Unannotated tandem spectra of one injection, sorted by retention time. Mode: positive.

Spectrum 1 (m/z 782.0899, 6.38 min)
**large [above 25% of base peak]** 184.075; 746.572
**small [below 25%]** 780.096

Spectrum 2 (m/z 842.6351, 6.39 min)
**large [above 25% of base peak]** 784.587
**small [below 25%]** 184.074; 649.518; 790.576; 842.638

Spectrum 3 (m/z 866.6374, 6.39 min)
**large [above 25% of base peak]** 784.588; 808.588
**small [below 25%]** 184.074; 842.601; 866.641

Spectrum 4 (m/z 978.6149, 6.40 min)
**large [above 25% of base peak]** 784.587; 978.617
**small [below 25%]** 184.074; 808.588; 866.641

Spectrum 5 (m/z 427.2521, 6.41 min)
**large [above 25% of base peak]** 195.037; 217.017; 427.252
**small [below 25%]** 164.985; 179.002; 180.981; 194.996; 195.013; 196.973; 197.013; 210.993; 214.988; 229.006; 247.062; 247.079; 261.081; 263.053; 265.074; 279.092; 281.068; 295.085

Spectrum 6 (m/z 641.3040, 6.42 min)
**large [above 25% of base peak]** 427.253; 641.304
**small [below 25%]** 214.987; 229.000; 265.075; 267.269; 403.357; 405.145; 417.375; 427.361; 445.369; 569.332; 571.322; 587.352; 604.371; 624.285

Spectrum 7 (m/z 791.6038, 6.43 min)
**large [above 25% of base peak]** 184.074; 731.608
**small [below 25%]** 185.076; 606.555; 650.522; 713.592

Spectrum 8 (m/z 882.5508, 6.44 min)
**large [above 25% of base peak]** 184.074; 796.587; 882.555

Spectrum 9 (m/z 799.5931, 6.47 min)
**large [above 25% of base peak]** 184.074; 625.520; 766.576; 799.596
**small [below 25%]** 185.078; 186.079; 339.290; 480.347; 526.331; 797.063

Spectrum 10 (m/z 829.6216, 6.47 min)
**large [above 25% of base peak]** 799.594; 829.620
**small [below 25%]** 184.073; 185.078; 625.520; 646.554; 766.578; 770.545; 798.592

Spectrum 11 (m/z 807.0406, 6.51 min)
**large [above 25% of base peak]** 184.074; 792.592
**small [below 25%]** 623.503; 651.535; 734.568; 747.497; 772.587

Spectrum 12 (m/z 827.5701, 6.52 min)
**large [above 25% of base peak]** 812.605; 816.591
**small [below 25%]** 184.074; 463.331; 675.536; 758.570; 769.596

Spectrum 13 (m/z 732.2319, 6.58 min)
**large [above 25% of base peak]** 184.073; 397.383
**small [below 25%]** 147.117; 161.132; 185.076; 247.254; 591.523; 714.595

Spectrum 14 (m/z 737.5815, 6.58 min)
**large [above 25% of base peak]** 737.580
**small [below 25%]** 184.074; 185.077; 186.078; 397.386; 731.607; 732.608; 735.249

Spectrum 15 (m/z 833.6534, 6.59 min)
**large [above 25% of base peak]** 184.074; 760.586; 818.608
**small [below 25%]** 650.525; 774.516; 793.591

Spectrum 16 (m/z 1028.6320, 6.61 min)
**large [above 25% of base peak]** 734.569; 834.600; 856.582
**small [below 25%]** 184.073; 673.516; 797.511; 798.609; 818.613; 833.586; 928.602; 1028.634

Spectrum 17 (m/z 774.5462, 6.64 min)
**large [above 25% of base peak]** 184.074; 385.274; 774.552
**small [below 25%]** 185.076; 198.089; 390.277; 478.326; 496.340; 504.345; 508.280; 577.519; 633.525; 756.534; 760.585

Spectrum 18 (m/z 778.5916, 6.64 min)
**large [above 25% of base peak]** 385.274; 774.543
**small [below 25%]** 184.073; 390.279; 633.521; 778.593

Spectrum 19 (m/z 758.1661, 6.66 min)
**large [above 25% of base peak]** 184.074

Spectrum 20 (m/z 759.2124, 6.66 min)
**large [above 25% of base peak]** 184.074; 757.624
**small [below 25%]** 185.077

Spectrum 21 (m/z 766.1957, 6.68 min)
**large [above 25% of base peak]** 763.595
**small [below 25%]** 184.074; 185.076; 186.078; 625.520

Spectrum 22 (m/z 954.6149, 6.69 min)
**large [above 25% of base peak]** 184.074; 760.586; 794.608
**small [below 25%]** 653.542; 954.615

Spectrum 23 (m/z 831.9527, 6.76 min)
**large [above 25% of base peak]** 184.074; 810.607; 816.616
**small [below 25%]** 185.085; 186.078; 506.355; 524.373; 526.325; 544.345; 627.544; 633.549; 815.611

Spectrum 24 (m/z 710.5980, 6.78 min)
**large [above 25% of base peak]** 710.599
**small [below 25%]** 252.270; 264.272

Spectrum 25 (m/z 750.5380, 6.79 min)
**large [above 25% of base peak]** 184.075; 577.520; 718.540; 748.585; 750.544
**small [below 25%]** 264.270; 361.271; 390.286; 530.522; 548.539; 609.527; 710.592; 710.617; 728.602; 748.650

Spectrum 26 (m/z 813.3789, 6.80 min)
**large [above 25% of base peak]** 184.075; 185.078; 789.613
**small [below 25%]** 186.079; 811.038

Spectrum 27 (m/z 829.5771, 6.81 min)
**large [above 25% of base peak]** 813.612
**small [below 25%]** 184.075; 185.077; 186.079; 812.608

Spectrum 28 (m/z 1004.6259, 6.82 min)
**large [above 25% of base peak]** 810.602; 860.611; 1004.628
**small [below 25%]** 184.074; 813.612

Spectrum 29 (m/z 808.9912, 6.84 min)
**large [above 25% of base peak]** 184.073; 625.516; 749.509
**small [below 25%]** 146.981; 603.534; 806.028

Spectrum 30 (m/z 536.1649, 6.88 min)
**large [above 25% of base peak]** 281.053; 299.063; 415.038; 503.108; 519.141; 536.166
**small [below 25%]** 147.066; 149.046; 167.057; 221.086; 223.065; 225.044; 239.097; 283.033; 297.083; 326.968; 341.020; 344.977; 359.030

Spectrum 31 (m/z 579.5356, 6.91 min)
**large [above 25% of base peak]** 429.372; 579.535
**small [below 25%]** 57.073; 71.088; 139.077; 163.110; 165.093; 177.093; 191.106; 205.122; 219.134; 253.252; 289.288; 307.302; 401.345; 411.363; 417.375; 427.356; 445.368; 577.712

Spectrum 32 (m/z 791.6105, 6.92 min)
**large [above 25% of base peak]** 184.074; 774.602
**small [below 25%]** 603.531; 650.520; 748.494; 791.618

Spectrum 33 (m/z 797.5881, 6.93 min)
**large [above 25% of base peak]** 184.073; 774.599; 791.539
**small [below 25%]** 185.076; 186.078; 603.535; 628.539; 650.520; 744.562; 748.502; 786.597; 790.616; 791.614

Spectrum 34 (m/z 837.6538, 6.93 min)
**large [above 25% of base peak]** 184.074
**small [below 25%]** 185.077; 834.970

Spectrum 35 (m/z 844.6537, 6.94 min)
**large [above 25% of base peak]** 786.599; 837.619
**small [below 25%]** 184.074; 836.617; 844.652

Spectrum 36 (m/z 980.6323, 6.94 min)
**large [above 25% of base peak]** 786.599; 980.629
**small [below 25%]** 184.073; 848.614

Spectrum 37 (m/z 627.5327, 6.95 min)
**large [above 25% of base peak]** 195.036; 627.536
**small [below 25%]** 341.307

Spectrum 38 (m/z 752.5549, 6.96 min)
**large [above 25% of base peak]** 579.534; 611.539; 734.567; 752.559
**small [below 25%]** 184.073; 616.172; 621.548; 627.533; 674.237; 694.530

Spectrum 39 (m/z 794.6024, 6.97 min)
**large [above 25% of base peak]** 627.535; 653.550; 794.598
**small [below 25%]** 184.073; 341.306; 367.322; 768.553

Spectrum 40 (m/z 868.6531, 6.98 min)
**large [above 25% of base peak]** 810.601; 862.632
**small [below 25%]** 184.074; 820.617; 868.654

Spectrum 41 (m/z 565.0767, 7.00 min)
**large [above 25% of base peak]** 195.036; 371.054
**small [below 25%]** 268.948; 310.994; 329.008; 353.046; 389.070; 565.079

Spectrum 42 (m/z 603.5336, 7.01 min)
**large [above 25% of base peak]** 195.036; 371.054; 603.535
**small [below 25%]** 268.948; 311.000; 329.008; 353.042; 389.066; 565.082

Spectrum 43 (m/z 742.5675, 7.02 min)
**large [above 25% of base peak]** 603.538; 605.549; 742.575
**small [below 25%]** 195.036; 264.271; 371.055; 562.552; 605.313; 683.505; 683.526; 724.609

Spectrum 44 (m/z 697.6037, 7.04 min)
**large [above 25% of base peak]** 59.064; 582.549; 697.612
**small [below 25%]** 580.498; 580.549; 580.581; 637.310

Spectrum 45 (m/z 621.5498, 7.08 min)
**large [above 25% of base peak]** 264.270
**small [below 25%]** 252.270; 270.280; 282.280; 516.513; 534.523; 621.549

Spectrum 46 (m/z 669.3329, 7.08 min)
**large [above 25% of base peak]** 264.269; 621.544
**small [below 25%]** 252.268; 282.282; 295.301; 299.256; 504.511; 516.516; 534.522; 621.301; 621.603; 669.330

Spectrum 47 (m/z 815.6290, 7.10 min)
**large [above 25% of base peak]** 815.625
**small [below 25%]** 184.074; 185.076; 186.078; 812.615; 813.052

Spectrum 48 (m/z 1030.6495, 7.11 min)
**large [above 25% of base peak]** 836.614; 858.597; 1030.644
**small [below 25%]** 184.073; 653.547; 675.531; 799.524

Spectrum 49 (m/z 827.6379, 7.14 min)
**large [above 25% of base peak]** 184.074; 762.602; 820.625; 827.629

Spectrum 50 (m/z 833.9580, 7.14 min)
**large [above 25% of base peak]** 762.600; 820.624; 827.627
**small [below 25%]** 184.074; 185.076; 650.527; 774.514

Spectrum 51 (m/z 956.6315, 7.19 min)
**large [above 25% of base peak]** 762.601; 956.631
**small [below 25%]** 184.073; 822.629; 862.631

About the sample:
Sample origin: Mus musculus
This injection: material: plasma; method: QTOF positive mode; time: 10.1 months of age; treatment: Mediterranean diet (maternal)
Title: Metabolomics Workbench ST000779 - GNPS - Lipidomics pilot project for mice exposure to bisphenol A and high fat diets
MassIVE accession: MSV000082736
